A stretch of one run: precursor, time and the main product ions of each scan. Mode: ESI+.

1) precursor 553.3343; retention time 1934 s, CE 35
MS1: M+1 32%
341.223:100 443.945:4

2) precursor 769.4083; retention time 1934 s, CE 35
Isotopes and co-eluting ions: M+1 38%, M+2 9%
557.369:100 558.342:44

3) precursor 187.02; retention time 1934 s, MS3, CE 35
69.971:100 141.076:5 169.027:2

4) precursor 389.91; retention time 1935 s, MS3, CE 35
309.873:100 347.865:55 369.378:24 259.519:16

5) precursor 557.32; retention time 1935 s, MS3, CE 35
460.366:100 452.277:94 539.359:60 345.247:44 470.335:31 323.272:20 328.170:19 355.300:17 226.122:15 424.302:15 305.211:13 240.104:10 442.287:7 241.127:6 327.389:6 443.339:6 363.087:6 258.174:6

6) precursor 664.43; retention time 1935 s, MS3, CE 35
636.365:100 646.458:82 452.436:78 565.421:66 647.587:64 533.606:32 618.647:23 620.180:21 323.097:16 341.311:15 307.351:10 389.252:10 563.656:8 343.120:7 442.427:6 305.493:6 488.055:4 535.364:4

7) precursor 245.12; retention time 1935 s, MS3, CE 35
148.045:100 227.028:87 69.854:18 116.076:12 199.098:12 130.055:6 107.989:3 157.966:2

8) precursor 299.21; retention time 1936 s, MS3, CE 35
281.253:100 282.161:72 185.983:17 240.151:11 253.497:3

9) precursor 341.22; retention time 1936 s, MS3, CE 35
244.182:100 324.266:37 147.012:12 195.053:12 129.911:6 125.895:5 213.162:3 306.174:2 227.181:2

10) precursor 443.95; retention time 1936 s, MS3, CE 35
435.285:100 155.220:21 258.074:16 242.250:12 310.272:9 276.032:8 337.317:7 295.330:6 378.226:6 313.294:5

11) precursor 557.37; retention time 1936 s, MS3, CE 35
452.301:100 460.280:98 539.316:51 345.184:35 470.424:33 323.209:21 540.444:21 328.216:20 453.318:18 461.331:17 424.356:17 226.143:16 355.206:12 305.139:11 240.996:9 442.405:8 471.377:8 363.126:7

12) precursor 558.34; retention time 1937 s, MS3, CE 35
453.353:100 461.303:86 540.359:82 452.285:31 346.263:29 471.288:25 345.168:24 460.205:22 324.250:15 323.155:15 425.405:15 470.457:13 241.151:12 328.177:12 355.239:11 225.956:11 539.338:10 306.242:10

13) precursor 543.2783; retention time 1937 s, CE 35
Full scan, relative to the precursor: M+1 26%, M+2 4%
245.107:100 299.153:22 430.348:12 426.309:7 525.364:7 358.292:4 526.282:4 450.432:4 216.011:3 313.218:3 522.896:3 444.373:2 333.122:2 282.200:2

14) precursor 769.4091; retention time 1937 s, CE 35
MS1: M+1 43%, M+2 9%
557.361:100 558.330:83 663.127:5 761.128:3 752.487:2 665.317:2 664.463:2

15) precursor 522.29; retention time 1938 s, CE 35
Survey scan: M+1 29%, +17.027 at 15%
504.337:100 260.169:97 414.361:18 505.345:17 413.704:13 359.067:12 348.261:12 242.161:9 376.278:9 513.208:9 357.212:8 486.409:6 294.210:6 487.348:4 394.308:4 409.387:4 244.124:3 243.149:3

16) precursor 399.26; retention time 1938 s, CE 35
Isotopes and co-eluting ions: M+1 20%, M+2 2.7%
391.046:100 187.113:74 382.337:42 188.156:40 285.094:34 379.190:27 269.194:15 356.211:13 377.678:12 391.977:11 388.707:11 128.962:9 156.040:9 217.197:8 333.357:7 364.358:7 154.155:7 366.941:6

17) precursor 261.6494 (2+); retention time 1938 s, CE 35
375.274:100 119.956:32 409.274:17 131.977:12 252.774:11 244.114:8 376.300:7 242.102:7 147.043:4 243.141:4 129.065:3 394.259:3 348.209:3 165.939:2

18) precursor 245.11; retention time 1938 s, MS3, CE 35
227.196:100 148.009:93 69.876:16 199.104:13 130.027:6 102.052:3 243.537:2

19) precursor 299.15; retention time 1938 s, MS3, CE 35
281.178:100 282.117:71 185.939:8 264.200:6 240.123:4

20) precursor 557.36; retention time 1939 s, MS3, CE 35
460.264:100 452.286:95 539.317:57 345.186:46 540.444:38 470.293:29 453.326:24 461.314:23 328.208:23 226.081:19 424.269:18 323.177:18 346.325:17 355.286:15 241.142:11 425.451:10 258.038:10 239.983:10

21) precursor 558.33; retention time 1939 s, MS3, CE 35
461.262:100 453.338:87 540.392:62 452.266:60 460.257:54 345.281:39 471.419:33 539.329:28 346.281:27 470.384:24 328.138:19 323.222:17 355.250:16 240.066:14 356.262:14 329.200:12 324.259:12 425.360:11

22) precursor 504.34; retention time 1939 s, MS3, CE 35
486.358:100 376.192:63 468.345:38 321.338:28 339.013:22 357.234:18 330.166:12 359.386:10 487.391:9 348.535:8 322.248:6 226.058:6 460.609:6 404.775:6 339.622:5 458.424:5 311.374:5 441.312:5

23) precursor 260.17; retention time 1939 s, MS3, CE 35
242.145:100 128.996:65 243.195:29 147.047:25 197.021:13 101.090:5 83.902:5 130.082:3

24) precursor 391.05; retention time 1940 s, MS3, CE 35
381.684:100 305.103:74 373.551:50 353.203:45 222.953:35 149.164:15

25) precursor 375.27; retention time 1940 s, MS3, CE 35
260.265:100 357.225:23 358.262:18 242.197:14 147.082:9 129.047:7 262.291:5 340.227:4 339.412:3 244.352:2

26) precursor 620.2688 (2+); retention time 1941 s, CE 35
534.927:100 1068.571:9 743.425:7 477.265:6 763.300:6 602.778:6 545.968:6 526.071:6 596.385:5 989.569:3 611.553:3 856.432:3 480.191:3 1090.539:3 601.310:3 497.347:3 725.314:3

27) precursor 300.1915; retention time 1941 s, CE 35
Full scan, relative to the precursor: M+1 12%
168.933:100 116.006:94 229.148:70 184.948:40 141.041:26 282.013:19 211.001:12 249.299:5 156.901:5 187.076:4 132.013:4 283.105:3 247.009:3

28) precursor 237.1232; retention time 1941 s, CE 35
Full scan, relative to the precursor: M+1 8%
166.029:100 191.098:15 218.960:11

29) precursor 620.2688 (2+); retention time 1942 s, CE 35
535.056:100 1068.515:9 611.607:9 477.301:6 743.419:6 763.400:6 526.065:5 1069.483:5 596.425:5 602.479:4 603.308:4 1090.451:3 545.841:3 989.550:3 497.390:3 856.411:2 592.261:2 764.445:2

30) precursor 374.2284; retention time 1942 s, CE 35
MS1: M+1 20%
227.034:100 199.042:17 356.330:4 147.999:4 261.272:3 364.820:2

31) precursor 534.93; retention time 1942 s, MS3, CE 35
477.248:100 525.855:71 460.248:38 451.418:20 409.756:12 455.206:11 459.333:11 227.205:9 488.076:8 438.273:8 251.215:8 326.210:6 478.279:6 213.149:6 460.857:4 446.327:3 437.334:3 190.028:3

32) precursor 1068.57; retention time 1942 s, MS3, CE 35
1050.528:100 592.534:97 818.658:48 856.387:41 901.372:33 989.483:24 689.230:23 919.922:23 564.341:21 591.860:20 1022.589:18 614.347:17 477.315:16 919.246:15 516.701:15 328.265:12 346.378:12 478.361:11

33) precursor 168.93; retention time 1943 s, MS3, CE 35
141.025:100 69.842:7

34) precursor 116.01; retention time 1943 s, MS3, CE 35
69.983:100

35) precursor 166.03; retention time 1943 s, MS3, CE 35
119.962:100 148.976:12

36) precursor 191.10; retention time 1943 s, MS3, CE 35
119.987:100

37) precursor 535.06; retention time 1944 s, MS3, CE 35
526.073:100 477.322:79 460.394:66 451.388:23 251.114:21 409.953:15 478.283:14 459.345:10 455.173:10 213.165:9 469.497:7 512.910:4 326.105:4 328.409:4 400.962:4 461.585:3 487.920:3 227.142:3

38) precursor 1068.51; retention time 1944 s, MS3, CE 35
592.395:100 596.340:33 564.196:29 574.475:27 818.514:23 614.533:21 479.455:19 1050.540:19 919.620:18 838.734:14 475.338:10 901.660:10 380.618:9 971.474:8 847.953:7 423.499:5 653.308:5 444.310:5

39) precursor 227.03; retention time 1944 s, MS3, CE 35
199.167:100

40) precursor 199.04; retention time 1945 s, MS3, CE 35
85.935:100 170.449:45 171.428:4 184.309:4

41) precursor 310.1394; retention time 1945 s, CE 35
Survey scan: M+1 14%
165.988:100 292.028:15 120.063:7 145.019:5 247.089:5 265.185:3

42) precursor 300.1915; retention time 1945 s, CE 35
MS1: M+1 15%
115.910:100 168.934:89 229.131:66 185.029:48 141.029:18 282.211:16 290.879:8 249.172:7 132.014:5 157.142:5 120.126:3 211.192:3 249.776:2

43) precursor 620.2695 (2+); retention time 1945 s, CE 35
534.904:100 1068.547:13 310.151:13 525.939:7 763.400:7 743.311:7 602.596:6 596.464:6 611.624:6 545.823:6 477.268:5 856.398:4 601.349:3 1090.535:3 989.519:3 497.068:3 480.256:3 603.440:2

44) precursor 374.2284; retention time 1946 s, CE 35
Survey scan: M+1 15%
227.018:100 199.088:17 148.017:5 356.206:4 261.204:2 229.075:2

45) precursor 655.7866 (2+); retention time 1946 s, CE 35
1068.535:100 592.048:62 581.487:45 534.855:43 834.505:36 647.133:30 1069.590:28 856.500:25 638.524:24 614.400:21 743.355:18 477.202:17 551.376:16 1060.489:15 572.704:14 680.497:12 568.349:11 637.468:11

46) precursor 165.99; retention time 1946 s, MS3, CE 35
119.936:100 148.887:10

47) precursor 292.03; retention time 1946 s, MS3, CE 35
247.119:100 120.030:37 264.188:28

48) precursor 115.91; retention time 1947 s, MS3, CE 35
69.948:100

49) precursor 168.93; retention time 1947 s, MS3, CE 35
141.013:100 70.043:3 151.967:2

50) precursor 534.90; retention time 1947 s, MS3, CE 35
477.245:100 525.896:82 460.454:48 451.403:21 409.766:21 455.329:13 212.948:11 459.236:10 326.183:7 251.027:7 478.294:7 328.218:6 516.914:5 487.824:5 438.447:4 380.318:3 479.495:3 235.262:3

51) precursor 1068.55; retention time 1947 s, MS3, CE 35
592.397:100 1050.462:45 901.663:32 596.545:26 1032.600:23 818.425:20 838.293:18 856.282:16 564.111:15 332.241:13 689.392:12 346.247:12 743.473:11 614.650:10 919.517:10 538.324:10 459.491:9 800.690:9

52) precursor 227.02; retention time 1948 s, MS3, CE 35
199.028:100

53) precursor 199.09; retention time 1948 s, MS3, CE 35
85.973:100 169.793:5 170.543:3

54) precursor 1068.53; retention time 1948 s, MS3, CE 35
592.487:100 818.449:56 596.281:47 856.508:43 919.503:32 1050.185:29 1050.790:24 564.414:20 937.523:15 901.501:13 662.946:13 800.412:12 1024.518:12 445.261:11 725.446:10 689.402:8 614.379:7 900.860:7

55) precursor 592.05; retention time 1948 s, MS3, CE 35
582.992:100 499.551:27 574.226:25 534.907:23 508.932:11 251.116:10 574.842:9 585.237:8 545.418:8 517.320:8 461.274:7 569.212:6 213.115:5 477.168:5 326.383:5 380.069:5 412.110:4 564.594:4

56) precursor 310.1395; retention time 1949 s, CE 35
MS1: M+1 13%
165.986:100 292.057:19 120.031:8 144.943:7 247.064:5 265.231:4

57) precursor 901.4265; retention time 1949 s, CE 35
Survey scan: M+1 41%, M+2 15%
795.406:100 812.441:45 794.391:37 696.396:19 713.429:16 695.320:15 883.390:15 385.300:13 777.329:10 866.531:6 678.153:5 517.164:5 597.318:5 776.400:5 665.236:4 884.365:4 787.492:3 499.211:3

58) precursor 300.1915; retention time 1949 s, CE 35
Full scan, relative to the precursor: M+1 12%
115.955:100 168.989:96 229.163:60 185.015:44 282.053:14 141.013:14 291.071:3 132.097:3

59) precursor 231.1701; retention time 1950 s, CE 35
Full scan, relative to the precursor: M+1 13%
71.952:100 213.017:82 185.102:80 132.016:64 202.796:5 85.992:3 214.028:3

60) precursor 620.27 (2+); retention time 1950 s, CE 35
534.931:100 1068.516:11 310.199:9 763.359:6 603.072:6 743.382:6 545.810:5 602.323:5 611.284:4 1090.515:4 601.291:4 477.274:4 856.418:3 497.316:3 525.810:3 596.342:3 989.429:3 1069.560:2

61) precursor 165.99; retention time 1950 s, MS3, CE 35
119.952:100 148.859:8 147.914:2

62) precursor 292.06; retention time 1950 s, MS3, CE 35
247.018:100 264.026:23 120.054:15 244.944:3

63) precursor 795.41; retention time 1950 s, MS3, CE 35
777.574:100 648.399:67 620.279:48 767.435:40 696.382:37 666.362:29 500.261:19 749.393:18 599.432:17 750.412:17 776.887:14 379.190:10 678.334:10 523.412:9 549.105:9 680.298:8 407.058:8 759.389:7

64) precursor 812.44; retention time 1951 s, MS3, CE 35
795.381:100 794.429:82 776.406:21 665.452:12 777.406:9 637.444:8 680.333:8 619.340:7 487.266:7 648.228:6 683.631:6 767.478:4 620.409:4 616.415:4 472.309:4 452.513:4 711.260:4 597.387:4

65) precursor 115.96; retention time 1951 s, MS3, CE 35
69.888:100

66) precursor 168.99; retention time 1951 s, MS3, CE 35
141.027:100

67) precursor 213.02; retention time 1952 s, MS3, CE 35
185.067:100 86.027:4

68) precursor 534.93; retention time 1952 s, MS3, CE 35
477.247:100 460.406:78 525.841:73 451.463:38 409.802:24 459.245:24 455.437:16 326.181:7 328.213:6 251.056:6 478.256:6 213.198:6 437.586:5 487.897:5 189.969:4 516.618:4 227.005:4 395.753:4

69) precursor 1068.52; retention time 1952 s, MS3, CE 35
592.374:100 1050.697:50 901.587:35 818.347:33 855.918:26 614.361:18 856.574:12 574.343:11 442.998:10 937.300:10 971.311:10 564.322:9 919.475:9 725.370:9 447.427:7 891.838:6 596.295:5 459.218:4

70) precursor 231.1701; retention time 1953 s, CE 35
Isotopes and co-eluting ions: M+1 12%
71.964:100 213.085:68 185.110:63 132.021:58 85.958:3 203.054:3 221.749:3

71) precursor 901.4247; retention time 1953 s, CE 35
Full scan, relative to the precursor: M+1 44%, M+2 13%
795.386:100 812.372:46 794.402:38 713.411:22 883.473:17 695.338:17 696.461:15 385.333:15 777.411:10 866.475:6 517.222:6 678.390:6 884.434:5 776.598:4 597.396:4 787.480:4 665.254:4 882.854:4

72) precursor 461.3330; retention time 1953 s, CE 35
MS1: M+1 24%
443.170:100 452.110:96 248.169:55 247.106:45 342.286:32 404.076:20 249.161:19 341.184:18 312.104:15 442.273:15 339.275:14 359.922:14 229.147:14 214.207:14 362.131:12 330.239:12 444.282:12 378.329:12

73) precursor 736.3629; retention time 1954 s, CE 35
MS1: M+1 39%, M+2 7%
605.387:100 623.416:35 718.524:8 508.438:6 701.493:4 533.388:3 588.381:3 719.463:2 287.185:2

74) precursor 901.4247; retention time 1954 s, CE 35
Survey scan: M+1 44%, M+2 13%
795.378:100 796.448:75 812.435:37 813.365:35 794.415:30 884.421:22 695.533:17 696.369:17 713.347:17 385.239:14 714.461:13 697.376:11 883.349:10 777.353:9 778.376:7 517.225:6 386.315:6 788.463:5

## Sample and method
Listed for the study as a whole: food metagenome, blank sample
Acquired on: LTQ-FT (Thermo Fisher Scientific)
This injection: food: Natto; organism: food metagenome
Dataset: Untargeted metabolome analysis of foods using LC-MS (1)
